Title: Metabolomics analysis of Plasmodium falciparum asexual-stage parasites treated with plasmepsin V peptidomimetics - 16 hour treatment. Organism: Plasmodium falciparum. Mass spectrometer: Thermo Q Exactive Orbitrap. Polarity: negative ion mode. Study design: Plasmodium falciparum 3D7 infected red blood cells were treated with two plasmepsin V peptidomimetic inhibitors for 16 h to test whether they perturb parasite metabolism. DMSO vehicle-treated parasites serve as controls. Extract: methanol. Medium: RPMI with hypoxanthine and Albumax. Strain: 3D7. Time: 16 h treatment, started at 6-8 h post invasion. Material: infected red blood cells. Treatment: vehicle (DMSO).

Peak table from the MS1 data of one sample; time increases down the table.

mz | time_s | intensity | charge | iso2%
754.421 | 161 | 8.3e4 | - | -
820.781 | 161 | 7.5e4 | - | -
228.913 | 161 | 6.9e4 | - | -
379.889 | 161 | 6.5e4 | - | -
739.434 | 161 | 5.2e4 | - | -
686.782 | 162 | 8.6e4 | - | -
906.740 | 162 | 6.6e4 | - | -
928.720 | 162 | 6.2e4 | - | -
547.828 | 162 | 6.0e4 | - | -
970.684 | 163 | 1.2e5 | - | -
758.776 | 163 | 1.0e5 | - | -
599.834 | 163 | 7.4e4 | - | -
100.996 | 163 | 6.7e4 | - | -
390.379 | 163 | 5.2e4 | - | -
125.900 | 164 | 9.0e4 | - | -
853.755 | 164 | 8.8e4 | - | -
898.208 | 164 | 8.0e4 | - | -
1001.334 | 164 | 7.9e4 | - | -
485.854 | 165 | 1.0e5 | - | -
716.790 | 166 | 8.9e4 | - | -
702.794 | 166 | 6.4e4 | - | -
185.112 | 166 | 6.1e4 | - | -
119.050 | 166 | 5.3e4 | - | -
684.111 | 166 | 5.0e4 | - | -
1056.651 | 167 | 6.9e4 | - | -
966.015 | 168 | 1.1e5 | - | -
91.639 | 168 | 7.5e4 | - | -
817.401 | 168 | 4.8e4 | - | -
188.907 | 169 | 1.2e5 | - | -
666.281 | 169 | 1.1e5 | - | -
739.262 | 169 | 1.1e5 | - | -
736.799 | 169 | 9.6e4 | - | -
228.888 | 169 | 9.1e4 | - | -
100.973 | 169 | 7.7e4 | - | -
1085.309 | 170 | 8.8e4 | - | -
122.951 | 170 | 7.4e4 | - | -
979.344 | 171 | 1.0e5 | - | -
294.938 | 171 | 6.6e4 | - | -
738.113 | 171 | 6.2e4 | - | -
163.964 | 171 | 5.6e4 | - | -
655.291 | 171 | 5.2e4 | - | -
719.765 | 172 | 1.1e5 | - | -
666.783 | 172 | 7.6e4 | - | -
560.817 | 172 | 7.5e4 | - | -
91.022 | 172 | 5.4e4 | - | -
368.885 | 173 | 1.9e5 | - | -
228.908 | 173 | 1.2e5 | - | -
769.773 | 173 | 9.6e4 | - | -
652.814 | 173 | 9.3e4 | - | -
100.978 | 173 | 8.0e4 | - | -
294.869 | 173 | 7.4e4 | - | -
508.836 | 173 | 7.2e4 | - | -
838.060 | 174 | 1.3e5 | - | -
873.381 | 174 | 1.3e5 | - | -
724.775 | 174 | 9.8e4 | - | -
91.639 | 174 | 8.5e4 | - | -
580.315 | 174 | 8.5e4 | - | -
719.097 | 174 | 8.1e4 | - | -
379.890 | 175 | 6.6e4 | - | -
746.756 | 175 | 6.0e4 | - | -
144.111 | 175 | 5.1e4 | - | -
610.826 | 176 | 1.1e5 | - | -
557.295 | 176 | 8.2e4 | - | -
122.958 | 176 | 8.0e4 | - | -
633.798 | 176 | 5.9e4 | - | -
792.246 | 177 | 9.2e4 | - | -
100.979 | 177 | 7.0e4 | - | -
1049.986 | 178 | 9.1e4 | - | -
125.900 | 178 | 8.9e4 | - | -
504.860 | 178 | 6.2e4 | - | -
895.369 | 179 | 1.2e5 | - | -
663.807 | 179 | 1.2e5 | - | -
864.740 | 179 | 1.1e5 | - | -
228.901 | 179 | 8.4e4 | - | -
548.826 | 179 | 6.6e4 | - | -
560.316 | 180 | 1.0e5 | - | -
732.429 | 180 | 7.6e4 | 3 | -
1116.642 | 180 | 6.8e4 | - | -
792.746 | 180 | 5.8e4 | - | -
822.753 | 180 | 1.0e5 | - | -
739.762 | 180 | 9.3e4 | - | -
817.400 | 180 | 5.5e4 | - | -
188.954 | 181 | 1.3e5 | - | -
641.825 | 181 | 6.8e4 | - | -
931.193 | 181 | 6.3e4 | - | -
526.831 | 182 | 2.4e5 | - | -
188.968 | 182 | 1.4e5 | - | -
826.732 | 182 | 1.1e5 | - | -
228.970 | 182 | 1.0e5 | - | -
122.977 | 182 | 1.0e5 | - | -
188.916 | 182 | 9.6e4 | - | -
122.983 | 182 | 9.0e4 | - | -
101.061 | 182 | 8.7e4 | - | -
100.997 | 182 | 8.1e4 | - | -
206.047 | 182 | 7.8e4 | - | -
842.761 | 182 | 6.9e4 | - | -
515.851 | 183 | 1.4e5 | - | -
557.842 | 183 | 1.2e5 | - | -
1142.620 | 183 | 1.1e5 | - | -
122.955 | 183 | 6.6e4 | - | -
919.702 | 183 | 5.4e4 | - | -
683.819 | 184 | 8.3e4 | - | -
772.746 | 184 | 7.8e4 | - | -
220.147 | 185 | 7.7e4 | - | -
112.986 | 185 | 7.6e4 | - | -
710.119 | 185 | 6.4e4 | - | -
339.200 | 186 | 9.3e4 | - | -
130.087 | 186 | 5.6e4 | - | -
116.935 | 187 | 1.7e5 | - | -
124.972 | 187 | 1.3e5 | - | -
420.877 | 187 | 8.8e4 | - | -
294.938 | 187 | 7.9e4 | - | -
736.799 | 188 | 9.1e4 | - | -
325.904 | 188 | 7.0e4 | - | -
100.974 | 188 | 5.6e4 | - | -
236.105 | 188 | 5.5e4 | - | -
122.977 | 189 | 8.3e4 | - | -
100.979 | 189 | 7.1e4 | - | -
754.419 | 190 | 9.5e4 | - | -
730.785 | 190 | 7.7e4 | - | -
800.773 | 190 | 7.5e4 | - | -
864.725 | 191 | 8.4e4 | - | -
580.814 | 191 | 8.3e4 | - | -
898.709 | 191 | 7.5e4 | - | -
633.298 | 191 | 7.5e4 | - | -
928.716 | 191 | 7.4e4 | - | -
312.172 | 191 | 6.3e4 | - | -
686.281 | 192 | 1.2e5 | - | -
652.789 | 192 | 1.1e5 | - | -
758.779 | 192 | 1.0e5 | - | -
719.766 | 192 | 9.7e4 | - | -
1003.672 | 192 | 9.1e4 | - | -
1049.987 | 192 | 7.2e4 | - | -
100.992 | 192 | 7.1e4 | - | -
1015.676 | 192 | 5.5e4 | - | -
621.816 | 193 | 2.5e5 | - | -
171.139 | 193 | 8.6e4 | - | -
873.381 | 194 | 1.2e5 | - | -
169.098 | 194 | 1.2e5 | - | -
199.170 | 194 | 1.1e5 | - | -
694.809 | 194 | 1.0e5 | - | -
727.781 | 194 | 8.1e4 | - | -
738.114 | 195 | 7.2e4 | - | -
803.073 | 195 | 6.4e4 | - | -
233.155 | 195 | 5.8e4 | - | -
939.706 | 196 | 7.8e4 | - | -
1116.641 | 196 | 6.3e4 | - | -
1056.656 | 196 | 6.0e4 | - | -
143.035 | 196 | 5.7e4 | - | -
663.807 | 197 | 1.2e5 | - | -
212.075 | 197 | 7.4e4 | - | -
700.485 | 197 | 6.2e4 | - | -
860.050 | 198 | 1.1e5 | - | -
154.087 | 198 | 7.9e4 | - | -
227.202 | 198 | 7.4e4 | - | -
312.011 | 198 | 6.3e4 | - | -
579.276 | 198 | 5.5e4 | - | -
619.295 | 198 | 5.5e4 | - | -
666.281 | 199 | 1.1e5 | 2 | -
188.962 | 199 | 9.7e4 | - | -
686.779 | 199 | 8.6e4 | - | -
719.096 | 199 | 7.2e4 | - | -
193.051 | 199 | 6.7e4 | - | -
142.982 | 199 | 6.3e4 | - | -
705.799 | 200 | 9.7e4 | - | -
652.815 | 200 | 8.9e4 | - | -
1089.638 | 200 | 6.7e4 | - | -
683.773 | 200 | 6.2e4 | - | -
188.925 | 201 | 1.4e5 | - | -
495.293 | 201 | 1.4e5 | - | -
845.229 | 201 | 9.2e4 | - | -
125.900 | 201 | 8.4e4 | - | -
504.860 | 201 | 6.3e4 | - | -
979.346 | 202 | 9.3e4 | - | -
1001.333 | 202 | 8.0e4 | - | -
724.775 | 202 | 7.0e4 | - | -
655.790 | 202 | 5.4e4 | - | -
221.154 | 203 | 6.2e4 | - | -
886.730 | 203 | 1.1e5 | - | -
1085.309 | 203 | 6.8e4 | - | -
314.918 | 204 | 1.1e5 | - | -
188.911 | 204 | 8.3e4 | - | -
762.484 | 204 | 8.0e4 | - | -
614.802 | 204 | 7.7e4 | - | -
188.973 | 204 | 6.0e4 | - | -
100.993 | 204 | 5.6e4 | - | -
228.976 | 204 | 5.1e4 | - | -
295.406 | 205 | 1.6e5 | - | -
769.774 | 205 | 5.8e4 | - | -
228.894 | 207 | 6.9e4 | - | -
228.908 | 208 | 1.2e5 | - | -
188.968 | 209 | 5.5e4 | - | -
325.166 | 210 | 1.5e5 | - | -
962.479 | 211 | 9.7e4 | - | -
536.883 | 212 | 1.6e5 | 1 | -
569.266 | 212 | 1.5e5 | - | -
1014.784 | 212 | 1.1e5 | - | -
332.174 | 213 | 2.7e5 | - | -
1022.459 | 213 | 2.4e5 | - | -
777.556 | 213 | 1.7e5 | - | -
944.526 | 213 | 1.5e5 | - | -
679.505 | 213 | 1.4e5 | - | -
791.553 | 213 | 1.4e5 | - | -
1037.779 | 213 | 1.4e5 | - | -
879.503 | 214 | 1.8e5 | - | -
750.526 | 214 | 1.7e5 | - | -
743.487 | 214 | 1.5e5 | - | -
535.876 | 214 | 1.3e5 | - | -
896.507 | 214 | 8.5e4 | - | -
767.489 | 215 | 3.0e5 | - | -
359.229 | 215 | 2.7e5 | - | -
332.675 | 215 | 2.2e5 | - | -
800.553 | 215 | 1.9e5 | - | -
693.453 | 215 | 1.7e5 | - | -
1007.732 | 216 | 2.3e5 | - | -
794.519 | 216 | 2.2e5 | - | -
225.150 | 216 | 1.2e5 | - | -
277.144 | 216 | 1.1e5 | - | -
92.504 | 217 | 3.0e5 | - | -
524.377 | 217 | 2.9e5 | - | -
810.686 | 217 | 2.9e5 | - | -
1033.749 | 217 | 2.9e5 | - | -
983.735 | 217 | 2.8e5 | 1 | -
415.753 | 217 | 2.7e5 | - | -
347.229 | 217 | 2.6e5 | - | -
821.538 | 217 | 2.4e5 | - | -
781.488 | 217 | 2.3e5 | - | -
165.019 | 217 | 2.2e5 | - | -
92.725 | 217 | 2.0e5 | - | -
755.491 | 217 | 1.4e5 | - | -
759.506 | 218 | 3.3e5 | - | -
909.551 | 218 | 3.0e5 | - | -
1000.476 | 218 | 2.7e5 | - | -
941.501 | 218 | 2.4e5 | - | -
568.264 | 218 | 2.3e5 | - | -
881.516 | 218 | 2.1e5 | - | -
914.481 | 218 | 2.1e5 | - | -
406.772 | 218 | 1.4e5 | - | -
1035.764 | 218 | 1.3e5 | - | -
87.616 | 218 | 1.2e5 | - | -
90.397 | 218 | 1.2e5 | - | -
93.174 | 218 | 1.0e5 | - | -
93.287 | 218 | 9.4e4 | - | -
823.550 | 219 | 3.0e5 | - | -
892.495 | 219 | 2.8e5 | - | -
390.745 | 219 | 2.6e5 | - | -
726.516 | 219 | 2.6e5 | 1 | -
87.730 | 219 | 2.6e5 | - | -
756.489 | 219 | 2.5e5 | - | -
327.180 | 219 | 2.2e5 | - | -
92.949 | 219 | 1.6e5 | - | -
85.951 | 219 | 1.0e5 | - | -
622.489 | 219 | 3.2e5 | - | -
93.176 | 219 | 3.2e5 | - | -
707.504 | 219 | 3.0e5 | - | -
872.507 | 219 | 2.7e5 | - | -
802.562 | 219 | 2.6e5 | - | -
98.397 | 219 | 2.6e5 | - | -
92.837 | 219 | 1.5e5 | - | -
645.452 | 219 | 1.4e5 | - | -
703.461 | 219 | 1.3e5 | - | -
473.282 | 219 | 1.1e5 | - | -
95.954 | 219 | 1.1e5 | - | -
850.560 | 219 | 1.1e5 | - | -
378.745 | 219 | 1.1e5 | - | -
98.395 | 219 | 1.0e5 | - | -
894.505 | 220 | 3.2e5 | - | -
361.243 | 220 | 2.7e5 | - | -
804.483 | 220 | 1.3e5 | - | -
90.282 | 220 | 1.3e5 | - | -
87.506 | 220 | 1.1e5 | - | -
87.392 | 220 | 1.1e5 | - | -
183.012 | 220 | 1.0e5 | - | -
939.481 | 221 | 3.0e5 | - | -
89.837 | 221 | 2.8e5 | - | -
92.615 | 221 | 1.3e5 | - | -
910.557 | 221 | 1.1e5 | - | -
89.949 | 221 | 9.7e4 | - | -
402.746 | 222 | 2.2e5 | - | -
610.489 | 223 | 2.1e5 | - | -
327.233 | 223 | 6.9e4 | - | -
313.079 | 225 | 2.7e5 | - | -
665.536 | 225 | 2.2e5 | - | -
339.327 | 225 | 2.1e5 | - | -
294.921 | 225 | 9.7e4 | - | -
140.984 | 225 | 8.6e4 | - | -
301.218 | 226 | 3.2e5 | - | -
267.143 | 226 | 3.1e5 | - | -
309.172 | 226 | 1.2e5 | - | -
637.506 | 227 | 3.0e5 | 1 | -
116.934 | 227 | 2.1e5 | - | -
508.473 | 227 | 1.6e5 | - | -
562.522 | 227 | 9.2e4 | - | -
114.936 | 228 | 3.2e5 | - | -
285.223 | 228 | 3.0e5 | - | -
534.490 | 228 | 1.8e5 | - | -
664.525 | 228 | 1.0e5 | - | -
685.506 | 228 | 7.8e4 | - | -
90.952 | 228 | 6.4e4 | - | -
283.210 | 229 | 3.3e5 | - | -
768.359 | 229 | 3.1e5 | - | -
295.264 | 229 | 1.9e5 | - | -
632.639 | 229 | 1.7e5 | - | -
297.244 | 229 | 3.0e5 | - | -
871.591 | 229 | 2.4e5 | - | -
538.515 | 229 | 2.1e5 | - | -
122.972 | 229 | 1.2e5 | - | -
619.587 | 230 | 2.4e5 | - | -
277.181 | 230 | 2.1e5 | - | -
279.249 | 230 | 1.0e5 | - | -
896.601 | 230 | 7.8e4 | - | -
295.227 | 230 | 6.8e4 | - | -
91.064 | 230 | 5.7e4 | - | -
712.494 | 231 | 3.1e5 | - | -
94.981 | 231 | 2.6e5 | - | -
304.237 | 231 | 2.2e5 | - | -
822.493 | 231 | 2.0e5 | - | -
930.569 | 231 | 2.0e5 | - | -
136.999 | 231 | 1.8e5 | - | -
796.390 | 231 | 1.7e5 | - | -
720.498 | 231 | 1.4e5 | - | -
228.920 | 231 | 1.0e5 | - | -
872.599 | 232 | 2.4e5 | - | -
726.543 | 232 | 2.3e5 | - | -
299.259 | 232 | 1.8e5 | - | -
144.982 | 232 | 9.0e4 | - | -
672.631 | 232 | 7.3e4 | - | -
225.185 | 233 | 2.5e5 | - | -
620.599 | 233 | 2.4e5 | - | -
278.221 | 233 | 2.0e5 | - | -
780.591 | 233 | 1.9e5 | - | -
798.490 | 233 | 1.3e5 | - | -
193.051 | 233 | 8.7e4 | - | -
85.173 | 233 | 6.5e4 | - | -
115.076 | 233 | 5.8e4 | - | -
221.082 | 234 | 3.1e5 | - | -
213.186 | 234 | 2.5e5 | - | -
928.553 | 234 | 2.2e5 | - | -
221.155 | 234 | 2.1e5 | - | -
816.543 | 234 | 2.1e5 | 1 | -
239.202 | 234 | 1.9e5 | - | -
299.202 | 234 | 1.5e5 | - | -
632.597 | 234 | 1.4e5 | - | -
745.560 | 235 | 3.3e5 | - | -
700.533 | 235 | 2.7e5 | - | -
840.546 | 235 | 2.5e5 | 1 | -
330.252 | 235 | 1.5e5 | - | -
220.147 | 235 | 1.2e5 | - | -
140.984 | 235 | 7.7e4 | - | -
211.171 | 236 | 3.0e5 | - | -
866.559 | 236 | 2.9e5 | 1 | -
728.562 | 236 | 2.4e5 | - | -
271.228 | 236 | 2.0e5 | - | -
952.554 | 236 | 1.7e5 | - | -
90.953 | 236 | 1.7e5 | - | -
101.989 | 236 | 1.5e5 | - | -
277.144 | 236 | 1.4e5 | - | -
91.064 | 236 | 6.1e4 | - | -
236.105 | 237 | 2.6e5 | - | -
932.585 | 237 | 1.7e5 | - | -
931.571 | 237 | 6.9e4 | - | -
823.586 | 238 | 2.7e5 | - | -
241.072 | 238 | 2.2e5 | - | -
283.207 | 238 | 2.1e5 | - | -
924.522 | 238 | 1.6e5 | - | -
688.495 | 238 | 1.5e5 | - | -
188.922 | 238 | 1.2e5 | - | -
718.533 | 239 | 3.2e5 | 1 | -
779.581 | 239 | 2.8e5 | - | -
91.177 | 239 | 2.6e5 | - | -
848.676 | 239 | 5.8e4 | - | -
441.864 | 239 | 5.6e4 | - | -
91.289 | 240 | 1.3e5 | - | -
524.299 | 240 | 2.2e5 | - | -
690.509 | 240 | 1.3e5 | - | -
154.087 | 240 | 1.2e5 | - | -
600.323 | 240 | 1.0e5 | - | -
284.251 | 240 | 7.2e4 | - | -
197.155 | 241 | 2.9e5 | - | -
522.283 | 241 | 2.1e5 | - | -
791.597 | 241 | 1.8e5 | - | -
90.953 | 241 | 1.6e5 | - | -
806.561 | 241 | 1.1e5 | - | -
878.542 | 242 | 2.1e5 | - | -
1010.520 | 242 | 1.4e5 | - | -
227.166 | 242 | 1.2e5 | - | -
91.174 | 242 | 7.0e4 | - | -
253.145 | 242 | 6.2e4 | - | -
613.801 | 242 | 5.3e4 | - | -
88.286 | 242 | 4.9e4 | - | -
988.535 | 243 | 1.1e5 | - | -
269.129 | 243 | 9.4e4 | - | -
358.154 | 244 | 1.4e5 | - | -
769.559 | 244 | 1.3e5 | - | -
308.296 | 244 | 1.3e5 | - | -
823.495 | 244 | 1.2e5 | - | -
872.668 | 244 | 1.1e5 | - | -
90.061 | 244 | 9.3e4 | - | -
730.540 | 244 | 8.2e4 | - | -
599.321 | 245 | 2.7e5 | - | -
